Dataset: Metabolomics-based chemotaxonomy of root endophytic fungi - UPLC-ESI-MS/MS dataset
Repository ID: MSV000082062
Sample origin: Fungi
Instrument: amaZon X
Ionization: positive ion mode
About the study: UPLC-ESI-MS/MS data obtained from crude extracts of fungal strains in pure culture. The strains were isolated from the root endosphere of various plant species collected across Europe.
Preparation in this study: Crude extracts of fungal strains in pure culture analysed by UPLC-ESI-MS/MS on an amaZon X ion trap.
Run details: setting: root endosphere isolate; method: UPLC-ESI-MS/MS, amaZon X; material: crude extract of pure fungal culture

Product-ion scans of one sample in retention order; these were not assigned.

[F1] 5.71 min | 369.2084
199.081	8
227.123	12
228.084	10
245.132	19
279.915	9
295.010	12
305.049	29
307.035	35
308.018	32
321.022	10
322.983	35
323.978	14
325.026	28
327.053	12
331.016	14
333.133	13
334.999	19
335.937	19
337.041	19
347.741	10
349.036	100
350.098	25
351.059	51
352.080	17
353.026	44
354.018	45
357.068	14
366.218	15

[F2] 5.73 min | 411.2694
339.043	44
340.059	9
348.998	54
350.008	13
350.997	3
355.028	8
356.023	4
365.009	17
365.997	3
366.985	40
368.009	11
382.966	81
383.983	15
392.975	100
393.973	22

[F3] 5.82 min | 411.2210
339.041	8
349.002	10
365.022	5
367.007	37
368.059	6
382.994	16
392.980	100
393.970	27
395.016	4

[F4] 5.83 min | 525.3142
374.993	100
375.996	28
489.006	9
505.849	3
507.047	11
508.042	6
509.104	5

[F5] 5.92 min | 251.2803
105.125	5
119.101	8
121.090	9
123.132	18
131.170	10
133.163	9
135.158	12
139.133	5
145.127	16
147.180	5
149.127	19
153.117	13
161.156	10
163.095	32
165.090	16
173.158	70
175.102	6
177.090	15
181.071	5
187.155	50
189.116	20
191.115	24
197.132	8
205.107	55
207.142	5
215.095	75
231.110	11
233.114	100

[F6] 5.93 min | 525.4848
245.038	100
265.014	5
275.102	8
374.996	33
376.068	9
437.049	4
438.162	11
439.186	4
449.111	3
467.046	6
489.124	5
491.071	3
506.013	6
507.041	16
508.064	10
509.044	92
515.992	4

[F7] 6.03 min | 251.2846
111.085	9
121.143	13
122.990	10
125.082	9
135.062	13
138.973	8
145.114	13
147.118	13
149.071	14
153.114	10
159.102	17
161.124	19
163.085	19
165.091	21
171.079	8
173.080	47
175.109	18
177.129	28
187.136	57
189.174	21
191.091	28
203.048	36
205.118	49
215.098	89
223.040	15
231.131	34
232.165	24
233.130	100

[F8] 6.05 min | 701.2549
231.018	5
272.970	5
390.999	5
435.017	6
578.974	9
597.017	30
598.037	9
620.990	18
622.045	9
622.956	44
623.995	19
628.984	5
634.992	7
639.046	10
640.976	44
641.983	12
646.969	23
648.005	15
652.897	5
657.030	50
658.002	14
664.970	100
665.960	36
667.040	7
673.017	5
682.970	74
683.982	30
684.993	6

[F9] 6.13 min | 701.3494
597.019	11
597.982	4
620.989	7
622.992	37
623.976	13
638.949	5
640.958	21
641.975	7
646.976	18
647.980	9
657.021	22
657.971	5
664.965	100
665.979	42
682.990	51
683.981	15

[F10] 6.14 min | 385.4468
185.060	4
271.218	4
296.679	3
310.300	11
322.966	5
341.070	11
342.270	3
348.156	7
349.042	100
350.048	11
366.116	27
367.051	49
368.009	10

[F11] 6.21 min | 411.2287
206.995	4
339.029	42
340.053	9
349.029	43
350.043	8
355.052	6
365.033	13
367.011	61
368.029	11
383.010	62
384.017	14
392.989	100
394.003	20
394.992	4

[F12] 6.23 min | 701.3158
273.016	6
597.023	5
622.915	11
624.034	6
634.922	15
635.973	6
639.035	4
640.987	13
646.944	6
652.929	18
654.004	5
656.973	10
658.014	4
664.977	100
665.972	34
667.026	3
672.997	3
681.081	4
682.963	98
683.987	36
684.970	3

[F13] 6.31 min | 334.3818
160.064	12
163.147	9
174.106	9
186.146	8
188.082	22
191.088	8
200.175	8
203.996	7
214.072	18
218.080	7
222.125	15
234.001	15
245.199	9
246.132	78
247.046	8
260.141	16
272.901	11
274.170	17
276.066	13
287.122	10
289.034	25
292.091	13
293.170	21
297.089	8
304.336	8
315.069	100
315.977	21
317.075	10

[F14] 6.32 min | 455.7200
191.112	16
231.112	10
247.097	18
249.114	12
253.059	10
281.043	53
282.025	7
283.013	10
295.097	16
297.002	10
307.000	9
323.065	14
333.142	8
337.042	10
340.998	11
375.190	14
379.094	24
384.994	26
391.095	29
393.090	37
394.115	10
411.119	45
412.109	12
413.054	10
419.072	16
437.098	100
438.113	23
439.109	30

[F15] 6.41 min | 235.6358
107.127	13
111.147	8
119.099	25
121.129	17
123.100	8
125.125	7
133.136	21
135.128	14
137.080	12
143.107	5
147.123	9
151.148	6
153.131	3
157.127	13
159.119	24
161.121	20
163.090	20
165.097	4
171.093	7
173.141	14
175.117	51
177.137	63
189.139	33
191.114	45
193.138	11
199.147	27
207.176	5
217.132	100

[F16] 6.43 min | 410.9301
190.039	4
283.178	5
338.994	41
340.027	7
349.006	49
350.008	9
355.012	11
364.971	20
366.003	4
367.009	59
367.979	14
375.006	3
382.972	67
384.012	11
391.052	6
392.127	5
392.969	100
393.964	32

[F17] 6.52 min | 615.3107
343.019	5
368.996	11
409.033	3
553.007	5
568.971	4
570.992	27
571.970	6
572.929	55
573.960	13
574.921	3
596.927	100
597.913	29
598.927	8

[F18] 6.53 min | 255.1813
121.129	8
159.098	10
183.087	8
193.114	23
201.113	26
219.120	100
237.091	84

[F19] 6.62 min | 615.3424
369.000	8
568.995	4
570.976	15
571.988	6
572.978	13
596.949	100
597.904	34
598.931	8

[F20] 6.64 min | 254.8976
109.029	3
121.123	9
129.027	4
133.102	13
135.158	18
147.152	4
155.092	21
157.147	7
159.168	23
175.079	19
179.061	4
183.198	13
193.107	32
197.048	5
199.099	6
200.104	3
201.083	22
207.094	5
209.080	4
217.132	74
218.071	10
219.090	100
235.094	97
236.097	14
237.111	82

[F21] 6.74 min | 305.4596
119.126	8
143.145	12
147.135	14
157.133	11
159.101	26
160.116	12
161.103	19
175.111	100
177.096	39
185.071	14
187.104	20
189.098	11
193.135	11
199.057	40
203.083	82
204.077	8
205.053	51
217.071	39
221.066	24
223.095	38
227.028	19
245.047	50
263.113	99
265.068	69
269.118	14
276.936	13
280.825	10
287.093	48

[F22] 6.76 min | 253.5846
102.989	5
119.120	7
133.126	16
135.138	11
154.149	11
155.024	8
157.111	11
159.130	12
161.084	5
163.108	7
163.978	12
173.101	5
175.123	13
177.121	12
178.112	7
189.075	10
192.069	11
193.069	18
199.086	7
206.125	23
207.083	6
209.118	6
217.151	36
219.072	19
223.966	4
234.075	11
235.094	100
237.100	34

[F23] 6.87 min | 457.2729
247.068	4
267.147	5
287.099	4
305.090	4
311.088	5
313.007	3
335.153	4
339.079	4
345.197	5
357.068	8
359.072	4
375.037	15
377.147	3
379.090	4
381.178	4
384.975	3
395.074	17
397.138	6
405.132	3
420.229	4
421.108	32
423.104	7
429.095	3
438.080	40
439.081	100
440.060	16
441.083	17
446.355	4

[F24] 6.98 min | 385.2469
187.115	4
213.153	3
243.143	4
269.142	4
291.135	6
293.235	8
297.208	4
309.206	8
311.175	4
321.328	4
323.222	12
324.167	4
337.266	12
338.269	7
339.187	16
340.272	5
341.236	3
347.195	5
349.215	9
350.226	5
365.226	62
366.251	21
367.229	100
368.267	35
369.144	4

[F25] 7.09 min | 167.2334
146.806	100
147.061	66

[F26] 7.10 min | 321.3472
145.081	9
149.034	10
155.127	8
159.109	16
161.080	13
173.113	19
175.104	9
177.117	12
187.102	29
189.031	7
191.041	12
201.129	11
215.124	25
219.096	35
220.011	8
228.059	7
233.084	14
247.088	9
251.053	11
261.061	42
274.056	8
276.125	9
279.051	100
280.106	18
289.107	13
293.098	47
302.991	72
304.081	29

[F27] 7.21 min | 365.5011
161.110	12
175.032	18
185.088	16
199.117	13
217.126	21
227.109	22
238.985	18
245.012	23
246.905	20
247.110	36
249.006	23
251.016	14
263.087	30
276.998	76
277.925	19
278.955	18
286.994	22
293.206	15
301.080	15
303.063	14
305.119	58
317.251	12
321.013	26
329.063	12
336.934	12
338.127	14
346.000	27
347.054	100

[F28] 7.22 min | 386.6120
187.218	3
291.220	4
293.190	11
311.229	12
349.208	7
367.232	100
368.206	31
369.214	8

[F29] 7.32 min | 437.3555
191.063	10
253.055	5
279.136	5
280.978	6
297.081	11
299.018	24
312.976	5
321.074	7
324.984	6
326.050	7
337.040	7
349.094	10
357.051	5
359.148	6
361.104	9
375.137	11
377.062	31
378.040	14
379.116	10
391.069	9
393.097	10
401.175	8
403.074	9
409.029	5
417.937	7
419.073	100
420.100	25
421.101	27

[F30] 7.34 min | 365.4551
276.966	5
278.985	3
293.031	6
294.056	3
302.992	16
304.027	3
321.003	100
322.020	9
322.969	3
329.098	5
347.031	51
348.060	5
